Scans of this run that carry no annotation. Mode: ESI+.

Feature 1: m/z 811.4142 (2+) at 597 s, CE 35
1. 666.1205: 140
2. 679.7547: 212
3. 680.5028: 375
4. 722.6047: 147
5. 736.6242: 1000
6. 737.4421: 163
7. 787.7827: 89
8. 788.5693: 142
9. 1164.5159: 162
10. 1165.5710: 105

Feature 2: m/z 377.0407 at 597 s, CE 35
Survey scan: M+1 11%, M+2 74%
1. 307.9947: 283
2. 308.9842: 1000

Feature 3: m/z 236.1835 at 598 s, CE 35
1. 105.9754: 191
2. 158.9180: 359
3. 174.0423: 84
4. 176.0797: 89
5. 178.0431: 150
6. 190.0714: 161
7. 192.1604: 116
8. 194.0165: 141
9. 218.1421: 1000
10. 227.8291: 69

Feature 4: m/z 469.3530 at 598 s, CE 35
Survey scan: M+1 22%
1. 142.1180: 148
2. 235.2303: 349
3. 310.8528: 171
4. 322.6742: 239
5. 371.0710: 609
6. 397.0001: 1000
7. 422.8571: 232
8. 425.2867: 370
9. 449.4589: 638
10. 451.1021: 479

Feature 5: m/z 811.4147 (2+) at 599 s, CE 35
1. 666.1229: 141
2. 680.1788: 568
3. 680.9648: 165
4. 722.7241: 159
5. 736.2724: 397
6. 736.9835: 1000
7. 788.2451: 192
8. 788.9592: 78
9. 1164.5090: 122
10. 1165.5530: 186

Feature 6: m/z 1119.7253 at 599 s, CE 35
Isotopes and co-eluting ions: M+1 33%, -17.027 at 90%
1. 765.5870: 321
2. 896.5623: 316
3. 1008.6880: 1000
4. 1078.8691: 168

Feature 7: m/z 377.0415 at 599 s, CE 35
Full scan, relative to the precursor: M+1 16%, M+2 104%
1. 307.9662: 296
2. 308.9749: 1000

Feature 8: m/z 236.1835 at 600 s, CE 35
1. 86.1124: 1000

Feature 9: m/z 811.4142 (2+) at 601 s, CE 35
1. 666.0568: 116
2. 680.1483: 459
3. 681.0300: 115
4. 722.7192: 122
5. 736.6342: 1000
6. 737.4755: 226
7. 788.2054: 193
8. 1065.5081: 70
9. 1164.5913: 143
10. 1165.6125: 148

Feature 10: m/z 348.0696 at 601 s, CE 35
1. 119.0473: 46
2. 136.0428: 1000

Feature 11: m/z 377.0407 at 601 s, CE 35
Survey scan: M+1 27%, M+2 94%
1. 308.0714: 373
2. 308.9792: 1000

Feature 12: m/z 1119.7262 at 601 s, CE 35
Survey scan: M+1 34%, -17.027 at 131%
1. 931.0443: 1000

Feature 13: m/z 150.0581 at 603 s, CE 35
1. 104.0392: 328
2. 133.0734: 1000

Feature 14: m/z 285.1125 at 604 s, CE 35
1. 123.1327: 193
2. 133.1422: 99
3. 136.1681: 242
4. 150.1440: 1000
5. 152.1461: 109
6. 187.0652: 113
7. 222.9680: 225
8. 239.1407: 100
9. 243.2458: 102
10. 267.2207: 253

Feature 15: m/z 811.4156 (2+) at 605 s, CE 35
1. 666.1007: 185
2. 680.1340: 809
3. 681.0735: 133
4. 722.6794: 194
5. 736.3284: 819
6. 737.0037: 1000
7. 788.1801: 263
8. 1065.4385: 119
9. 1164.5349: 243
10. 1165.5778: 188

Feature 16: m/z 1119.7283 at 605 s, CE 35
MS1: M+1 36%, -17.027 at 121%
1. 828.4563: 1000
2. 918.5435: 226

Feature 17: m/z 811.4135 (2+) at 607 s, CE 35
1. 666.1003: 105
2. 679.8588: 239
3. 680.4727: 295
4. 722.7658: 105
5. 736.6205: 1000
6. 737.5297: 144
7. 788.1010: 164
8. 793.2134: 70
9. 1164.5165: 148
10. 1165.5671: 81

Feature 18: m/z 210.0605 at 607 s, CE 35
1. 174.9454: 61
2. 192.9033: 1000

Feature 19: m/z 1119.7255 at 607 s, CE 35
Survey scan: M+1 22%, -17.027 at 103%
1. 636.5017: 646
2. 671.4315: 637
3. 693.3291: 416
4. 772.7141: 1000

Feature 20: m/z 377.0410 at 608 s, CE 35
1. 307.9643: 313
2. 308.9723: 1000

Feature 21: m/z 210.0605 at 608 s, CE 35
1. 175.0604: 67
2. 192.9159: 1000

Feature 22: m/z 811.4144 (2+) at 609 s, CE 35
1. 666.1639: 127
2. 679.8350: 249
3. 680.4774: 329
4. 722.6874: 125
5. 736.5858: 1000
6. 737.4686: 177
7. 788.2086: 184
8. 1164.5144: 146
9. 1165.5334: 83
10. 1221.6571: 70

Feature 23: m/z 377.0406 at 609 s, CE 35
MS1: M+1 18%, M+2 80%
1. 308.0100: 302
2. 309.0628: 1000

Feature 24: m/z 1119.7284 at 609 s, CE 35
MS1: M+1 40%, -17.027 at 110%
1. 828.6223: 1000
2. 992.3838: 998

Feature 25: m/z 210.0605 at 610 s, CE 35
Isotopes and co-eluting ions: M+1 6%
1. 175.0147: 65
2. 192.9174: 1000

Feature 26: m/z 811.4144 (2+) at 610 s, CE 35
1. 666.1069: 135
2. 680.1119: 538
3. 680.9482: 86
4. 722.6233: 133
5. 736.5772: 1000
6. 737.5397: 173
7. 788.1158: 185
8. 793.5961: 85
9. 1164.5771: 138
10. 1165.6272: 118

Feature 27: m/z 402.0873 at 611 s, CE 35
1. 231.1042: 309
2. 249.1144: 116
3. 270.0353: 1000
4. 273.0743: 151
5. 295.9419: 128
6. 329.7263: 208
7. 358.2441: 223
8. 366.1679: 802
9. 371.1638: 619
10. 383.9315: 435

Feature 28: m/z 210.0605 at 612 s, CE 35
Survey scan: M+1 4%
1. 175.0097: 57
2. 192.9155: 1000

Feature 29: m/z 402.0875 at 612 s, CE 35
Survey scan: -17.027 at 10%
1. 178.0142: 341
2. 181.1977: 112
3. 195.0664: 1000
4. 204.9424: 495
5. 239.9478: 277
6. 268.9664: 214
7. 339.3417: 417
8. 342.2502: 588
9. 353.9404: 490
10. 357.7370: 273

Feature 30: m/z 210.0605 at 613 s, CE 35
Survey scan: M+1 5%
1. 175.0496: 62
2. 193.0438: 1000

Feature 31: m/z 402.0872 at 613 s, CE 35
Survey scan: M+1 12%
1. 205.2064: 253
2. 268.9929: 368
3. 288.0489: 751
4. 299.0143: 707
5. 305.3533: 861
6. 356.3230: 166
7. 367.1190: 442
8. 373.1644: 597
9. 384.2196: 1000
10. 386.0172: 559

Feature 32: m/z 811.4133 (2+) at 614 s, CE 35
1. 666.5334: 94
2. 680.1254: 472
3. 680.9168: 94
4. 722.6431: 147
5. 736.6330: 1000
6. 737.4771: 237
7. 788.0950: 162
8. 1065.4995: 82
9. 1164.5309: 163
10. 1165.5342: 156

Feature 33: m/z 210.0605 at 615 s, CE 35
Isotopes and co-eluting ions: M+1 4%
1. 174.9799: 55
2. 192.9386: 1000

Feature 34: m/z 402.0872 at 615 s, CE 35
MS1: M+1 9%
1. 231.2162: 246
2. 240.3033: 638
3. 251.2314: 259
4. 283.8059: 787
5. 313.8599: 284
6. 342.3660: 611
7. 345.2112: 722
8. 385.9232: 1000

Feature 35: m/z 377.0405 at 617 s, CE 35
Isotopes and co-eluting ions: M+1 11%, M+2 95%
1. 308.1286: 437
2. 309.0181: 1000

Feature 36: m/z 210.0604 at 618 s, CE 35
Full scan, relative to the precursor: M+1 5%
1. 174.9569: 57
2. 192.9338: 1000

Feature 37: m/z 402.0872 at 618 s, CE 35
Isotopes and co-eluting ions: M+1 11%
1. 163.9760: 606
2. 233.9710: 770
3. 277.1647: 981
4. 304.1280: 432
5. 326.0572: 901
6. 340.2182: 539
7. 342.2888: 879
8. 383.4363: 585
9. 387.0391: 703
10. 392.7125: 1000

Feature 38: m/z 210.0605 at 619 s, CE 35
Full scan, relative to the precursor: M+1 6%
1. 175.0053: 58
2. 193.0100: 1000

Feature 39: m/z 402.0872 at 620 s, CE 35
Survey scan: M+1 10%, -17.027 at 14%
1. 196.2515: 253
2. 256.0552: 214
3. 286.0020: 190
4. 329.9763: 256
5. 332.3287: 256
6. 339.9002: 237
7. 355.6502: 392
8. 367.2574: 301
9. 383.8689: 1000
10. 385.2559: 612

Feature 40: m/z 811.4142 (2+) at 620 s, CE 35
1. 666.3156: 122
2. 680.1953: 548
3. 680.9419: 165
4. 722.7520: 155
5. 728.0695: 106
6. 736.4383: 396
7. 737.0502: 1000
8. 788.6160: 227
9. 1164.5891: 109
10. 1165.6013: 228

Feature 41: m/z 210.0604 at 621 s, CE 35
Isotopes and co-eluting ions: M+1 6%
1. 175.0209: 54
2. 192.9052: 1000

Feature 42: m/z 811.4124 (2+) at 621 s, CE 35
1. 666.1207: 109
2. 680.1325: 499
3. 680.9221: 205
4. 722.8167: 125
5. 736.6985: 1000
6. 737.4741: 272
7. 788.2662: 146
8. 1164.5847: 110
9. 1165.6517: 191
10. 1222.5774: 77

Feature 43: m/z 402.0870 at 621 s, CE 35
1. 231.7659: 120
2. 240.2398: 219
3. 252.8783: 425
4. 320.1334: 312
5. 338.8930: 401
6. 340.1937: 863
7. 355.3247: 348
8. 358.0353: 439
9. 366.1667: 222
10. 386.3540: 1000

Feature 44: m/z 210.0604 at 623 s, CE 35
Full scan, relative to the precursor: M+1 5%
1. 175.0770: 57
2. 192.9382: 1000

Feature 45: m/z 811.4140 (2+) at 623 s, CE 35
1. 666.1470: 142
2. 679.8318: 225
3. 680.5004: 385
4. 722.9802: 100
5. 736.5975: 1000
6. 737.4163: 302
7. 788.4809: 151
8. 794.0447: 72
9. 1164.5588: 114
10. 1165.5189: 125

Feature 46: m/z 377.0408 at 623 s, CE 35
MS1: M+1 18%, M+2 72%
1. 307.9859: 317
2. 309.0400: 1000

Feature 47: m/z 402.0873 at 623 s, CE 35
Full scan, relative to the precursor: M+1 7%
1. 159.0853: 348
2. 251.2686: 235
3. 326.6983: 223
4. 343.1867: 792
5. 356.2826: 1000
6. 357.8524: 349
7. 366.9731: 804
8. 373.0471: 647
9. 383.9561: 894
10. 385.2199: 374

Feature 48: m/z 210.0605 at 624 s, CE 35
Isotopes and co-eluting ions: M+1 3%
1. 175.0452: 56
2. 192.9906: 1000

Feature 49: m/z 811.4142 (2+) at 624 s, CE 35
1. 666.4457: 140
2. 680.2228: 424
3. 681.0247: 139
4. 722.7794: 134
5. 736.7755: 1000
6. 737.4864: 300
7. 788.2784: 145
8. 793.7938: 77
9. 1164.4366: 86
10. 1165.5355: 167

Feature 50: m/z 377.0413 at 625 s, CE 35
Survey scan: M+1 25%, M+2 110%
1. 307.9996: 326
2. 308.9935: 1000

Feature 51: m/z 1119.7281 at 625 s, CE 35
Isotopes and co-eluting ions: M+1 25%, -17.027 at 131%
1. 599.2734: 1000

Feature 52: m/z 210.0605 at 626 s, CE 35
1. 175.0741: 60
2. 193.0124: 1000

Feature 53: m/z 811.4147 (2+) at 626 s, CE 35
1. 666.5502: 132
2. 679.7827: 128
3. 680.4710: 390
4. 722.6357: 111
5. 736.7050: 1000
6. 737.4842: 265
7. 788.2693: 175
8. 794.0222: 62
9. 1164.5062: 109
10. 1165.5448: 146

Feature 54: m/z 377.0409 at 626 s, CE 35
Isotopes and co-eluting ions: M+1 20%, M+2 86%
1. 307.9960: 323
2. 308.9588: 1000

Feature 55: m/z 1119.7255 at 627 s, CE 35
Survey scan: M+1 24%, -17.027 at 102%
1. 341.1880: 260
2. 1055.6486: 1000
3. 1061.6052: 219
4. 1093.2183: 750
5. 1101.6780: 395

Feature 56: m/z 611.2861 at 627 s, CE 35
1. 195.1125: 144
2. 366.2513: 120
3. 397.2842: 460
4. 398.2766: 937
5. 399.2662: 279
6. 448.2390: 428
7. 449.2513: 1000
8. 450.2723: 313
9. 578.3342: 287
10. 579.3626: 136

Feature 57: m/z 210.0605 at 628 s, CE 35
1. 175.0150: 54
2. 192.9029: 1000

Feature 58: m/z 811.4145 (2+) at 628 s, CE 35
1. 666.5287: 119
2. 680.0740: 734
3. 681.0227: 168
4. 722.6904: 179
5. 736.3248: 790
6. 737.1220: 1000
7. 788.2096: 276
8. 793.2832: 148
9. 1164.5215: 195
10. 1165.5579: 157

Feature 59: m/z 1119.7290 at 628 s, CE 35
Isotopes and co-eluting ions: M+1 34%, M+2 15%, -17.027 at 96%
1. 1091.6521: 1000

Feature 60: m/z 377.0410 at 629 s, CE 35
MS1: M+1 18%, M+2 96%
1. 308.0531: 336
2. 308.9928: 1000

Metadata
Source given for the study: Brassica oleracea var. capitata
Instrument: LTQ-FT (Thermo Fisher Scientific)
Run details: cultivar: Kinkei201gou; tissue: leaf; organism: Brassica oleracea var. capitata
Data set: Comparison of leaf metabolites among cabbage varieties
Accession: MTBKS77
